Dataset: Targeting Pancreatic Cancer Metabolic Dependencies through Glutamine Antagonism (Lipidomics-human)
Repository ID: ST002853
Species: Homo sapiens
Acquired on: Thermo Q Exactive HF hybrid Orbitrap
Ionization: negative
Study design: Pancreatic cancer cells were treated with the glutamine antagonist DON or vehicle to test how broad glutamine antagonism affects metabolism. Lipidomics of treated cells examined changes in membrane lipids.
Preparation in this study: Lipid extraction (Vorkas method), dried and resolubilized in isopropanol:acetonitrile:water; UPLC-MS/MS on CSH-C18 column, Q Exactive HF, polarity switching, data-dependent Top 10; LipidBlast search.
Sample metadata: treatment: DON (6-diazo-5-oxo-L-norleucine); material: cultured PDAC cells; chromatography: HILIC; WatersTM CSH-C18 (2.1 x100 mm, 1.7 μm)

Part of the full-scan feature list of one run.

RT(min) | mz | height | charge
10.31 | 211.9301 | 5.9e4 | -
10.31 | 363.0216 | 5.6e4 | -
10.31 | 99.9244 | 5.5e4 | -
10.31 | 277.9303 | 5.3e4 | -
10.31 | 207.0671 | 5.0e4 | -
10.31 | 333.9142 | 4.7e4 | -
10.31 | 267.0339 | 4.5e4 | -
10.31 | 440.8713 | 4.4e4 | -
10.31 | 68.9944 | 4.3e4 | -
10.31 | 268.9005 | 3.8e4 | -
10.31 | 290.9048 | 2.9e4 | -
10.31 | 316.7218 | 2.8e4 | -
10.31 | 121.5087 | 2.5e4 | -
10.31 | 121.4874 | 2.5e4 | -
10.31 | 83.0238 | 2.1e4 | -
10.33 | 121.4541 | 1.1e5 | -
10.33 | 159.8437 | 6.5e4 | -
10.33 | 160.8413 | 6.4e4 | -
10.33 | 162.8416 | 5.8e4 | -
10.33 | 121.4317 | 5.6e4 | -
10.33 | 234.9206 | 5.4e4 | -
10.33 | 208.8804 | 4.9e4 | -
10.33 | 212.9274 | 4.0e4 | -
10.33 | 164.8386 | 2.8e4 | -
10.33 | 154.8678 | 2.4e4 | -
10.35 | 77.7336 | 8.8e4 | -
10.35 | 275.0530 | 7.3e4 | -
10.35 | 162.8396 | 5.4e4 | -
10.35 | 161.8415 | 4.1e4 | -
10.35 | 272.8826 | 3.2e4 | -
10.35 | 121.4814 | 3.1e4 | -
10.35 | 277.0500 | 2.9e4 | -
10.35 | 182.9291 | 2.9e4 | -
10.35 | 157.1218 | 2.9e4 | -
10.35 | 159.8445 | 2.9e4 | -
10.35 | 74.9607 | 2.8e4 | -
10.35 | 121.4911 | 2.8e4 | -
10.35 | 164.8352 | 2.5e4 | -
10.35 | 77.7112 | 2.5e4 | -
10.35 | 121.5039 | 2.5e4 | -
10.35 | 121.4094 | 2.4e4 | -
10.35 | 664.1157 | 2.3e4 | -
10.35 | 138.8588 | 2.1e4 | -
10.35 | 77.7373 | 2.1e4 | -
10.35 | 163.8386 | 2.0e4 | -
10.37 | 178.8220 | 1.2e5 | -
10.37 | 77.7557 | 7.3e4 | -
10.37 | 77.7673 | 6.1e4 | -
10.37 | 256.2353 | 6.0e4 | -
10.37 | 485.9003 | 5.9e4 | -
10.37 | 140.9113 | 5.8e4 | -
10.37 | 108.9364 | 5.5e4 | -
10.37 | 77.7221 | 4.8e4 | -
10.37 | 245.0767 | 4.4e4 | -
10.37 | 170.3038 | 3.2e4 | -
10.37 | 119.9456 | 2.8e4 | -
10.37 | 172.2921 | 2.8e4 | -
10.37 | 110.9333 | 2.7e4 | -
10.37 | 125.8983 | 2.7e4 | -
10.37 | 172.7481 | 2.3e4 | -
10.37 | 131.0896 | 2.3e4 | -
10.37 | 188.8963 | 2.1e4 | -
10.40 | 153.8674 | 9.9e4 | -
10.40 | 214.7821 | 8.8e4 | -
10.40 | 121.4756 | 8.8e4 | -
10.40 | 307.0592 | 6.7e4 | -
10.40 | 77.7561 | 5.3e4 | -
10.40 | 212.7847 | 4.6e4 | -
10.40 | 121.5206 | 4.6e4 | -
10.40 | 155.8650 | 4.5e4 | -
10.40 | 77.7340 | 4.2e4 | -
10.40 | 164.0706 | 3.8e4 | -
10.40 | 138.8891 | 3.7e4 | -
10.40 | 178.8257 | 2.9e4 | -
10.40 | 486.0768 | 2.9e4 | -
10.40 | 201.8012 | 2.8e4 | -
10.40 | 115.0021 | 2.8e4 | -
10.40 | 121.4889 | 2.3e4 | -
10.40 | 126.0296 | 2.3e4 | -
10.40 | 150.8686 | 2.2e4 | -
10.40 | 77.7786 | 2.0e4 | -
10.42 | 199.8041 | 1.3e5 | -
10.42 | 121.4976 | 1.1e5 | -
10.42 | 216.7799 | 7.7e4 | -
10.42 | 77.7569 | 5.5e4 | -
10.42 | 77.7221 | 5.2e4 | -
10.42 | 77.7107 | 3.4e4 | -
10.42 | 121.4323 | 3.4e4 | -
10.42 | 218.7772 | 3.0e4 | -
10.42 | 177.9024 | 3.0e4 | -
10.42 | 142.9083 | 2.9e4 | -
10.42 | 98.0236 | 2.6e4 | -
10.42 | 77.7618 | 2.4e4 | -
10.42 | 116.9335 | 2.2e4 | -
10.42 | 77.7502 | 2.1e4 | -
10.42 | 182.9044 | 2.0e4 | -
10.44 | 268.9592 | 5.1e4 | -
10.44 | 77.7672 | 4.9e4 | -
10.44 | 152.8656 | 2.9e4 | -
10.44 | 284.2666 | 2.8e4 | -
10.44 | 114.9343 | 2.7e4 | -
10.44 | 174.9082 | 2.5e4 | -
10.47 | 171.8305 | 1.1e5 | -
10.47 | 121.4979 | 7.7e4 | -
10.47 | 153.8678 | 7.2e4 | -
10.47 | 121.4757 | 4.9e4 | -
10.47 | 180.0660 | 3.0e4 | -
10.47 | 164.9381 | 2.2e4 | -
10.49 | 121.4525 | 6.2e4 | -
10.49 | 155.8641 | 4.0e4 | -
10.49 | 213.8789 | 3.3e4 | -
10.51 | 156.9419 | 1.4e5 | -
10.51 | 170.8739 | 1.2e5 | -
10.51 | 172.8721 | 1.0e5 | -
10.51 | 136.8618 | 8.2e4 | -
10.51 | 168.8762 | 7.9e4 | -
10.51 | 77.7565 | 4.8e4 | -
10.51 | 257.8185 | 4.5e4 | -
10.51 | 262.9062 | 3.3e4 | -
10.51 | 256.8893 | 2.8e4 | -
10.51 | 74.9926 | 2.7e4 | -
10.51 | 194.9390 | 2.5e4 | -
10.51 | 164.0711 | 2.4e4 | -
10.53 | 94.9625 | 9.0e4 | -
10.53 | 121.4548 | 6.4e4 | -
10.53 | 77.7332 | 4.9e4 | -
10.53 | 255.8212 | 3.7e4 | -
10.53 | 90.9544 | 3.5e4 | -
10.53 | 150.9366 | 2.8e4 | -
10.55 | 222.9139 | 7.2e4 | -
10.55 | 77.7560 | 5.0e4 | -
10.55 | 162.9592 | 3.5e4 | -
10.55 | 77.7672 | 3.3e4 | -
10.55 | 114.9356 | 3.0e4 | -
10.55 | 485.9053 | 3.0e4 | -
10.58 | 195.8545 | 6.0e4 | -
10.58 | 90.9856 | 3.5e4 | -
10.58 | 164.9388 | 2.5e4 | -
10.60 | 197.8515 | 7.8e4 | -
10.62 | 117.9274 | 8.7e4 | -
10.62 | 176.0084 | 3.0e4 | -
10.64 | 106.0396 | 9.5e4 | -
10.64 | 154.9461 | 8.8e4 | -
10.64 | 195.9047 | 4.0e4 | -
10.64 | 199.8493 | 2.4e4 | -
10.67 | 125.8984 | 8.6e4 | -
10.67 | 214.9750 | 7.4e4 | -
10.67 | 82.9392 | 2.9e4 | -
10.67 | 216.9712 | 2.4e4 | -
10.69 | 257.9094 | 7.9e4 | -
10.69 | 181.0276 | 3.9e4 | -
10.69 | 237.9995 | 2.2e4 | -
10.72 | 282.0643 | 9.8e4 | -
10.72 | 161.0445 | 4.6e4 | -
10.72 | 121.4964 | 4.2e4 | -
10.72 | 217.9370 | 3.3e4 | -
10.72 | 215.9400 | 3.3e4 | -
10.72 | 116.9503 | 2.7e4 | -
10.72 | 119.0335 | 2.6e4 | -
10.72 | 165.0392 | 2.4e4 | -
10.72 | 100.9846 | 2.3e4 | -
10.72 | 181.0278 | 2.1e4 | -
10.74 | 216.0181 | 4.6e4 | -
10.74 | 391.0918 | 4.3e4 | 1
10.74 | 212.0532 | 3.1e4 | -
10.74 | 76.9809 | 2.7e4 | -
10.74 | 217.0865 | 2.7e4 | -
10.74 | 297.0370 | 2.4e4 | -
10.76 | 125.8986 | 8.6e4 | -
10.76 | 77.7322 | 4.1e4 | -
10.76 | 121.4754 | 3.2e4 | -
10.76 | 82.9665 | 3.1e4 | -
10.76 | 98.9654 | 2.6e4 | -
10.76 | 395.0579 | 2.0e4 | -
10.78 | 203.0274 | 5.0e4 | -
10.78 | 77.9684 | 3.8e4 | -
10.78 | 77.7668 | 3.5e4 | -
10.78 | 143.0342 | 3.4e4 | -
10.78 | 239.0763 | 2.7e4 | -
10.80 | 298.0199 | 7.4e4 | 1
10.80 | 275.0544 | 6.7e4 | 1
10.80 | 334.9982 | 6.3e4 | -
10.80 | 77.7565 | 5.2e4 | -
10.80 | 121.4530 | 5.2e4 | -
10.80 | 305.1028 | 5.1e4 | -
10.80 | 200.0530 | 4.8e4 | -
10.80 | 121.4988 | 4.7e4 | -
10.80 | 127.8959 | 3.8e4 | -
10.80 | 264.1005 | 3.4e4 | -
10.80 | 130.0495 | 3.2e4 | -
10.80 | 340.0691 | 2.9e4 | -
10.80 | 77.7220 | 2.8e4 | -
10.80 | 281.0718 | 2.8e4 | -
10.80 | 152.9941 | 2.7e4 | -
10.80 | 311.0972 | 2.6e4 | -
10.80 | 172.0084 | 2.6e4 | -
10.80 | 119.0464 | 2.2e4 | -
10.80 | 155.9747 | 2.0e4 | -
10.84 | 242.0789 | 8.5e4 | -
10.84 | 106.0398 | 7.4e4 | -
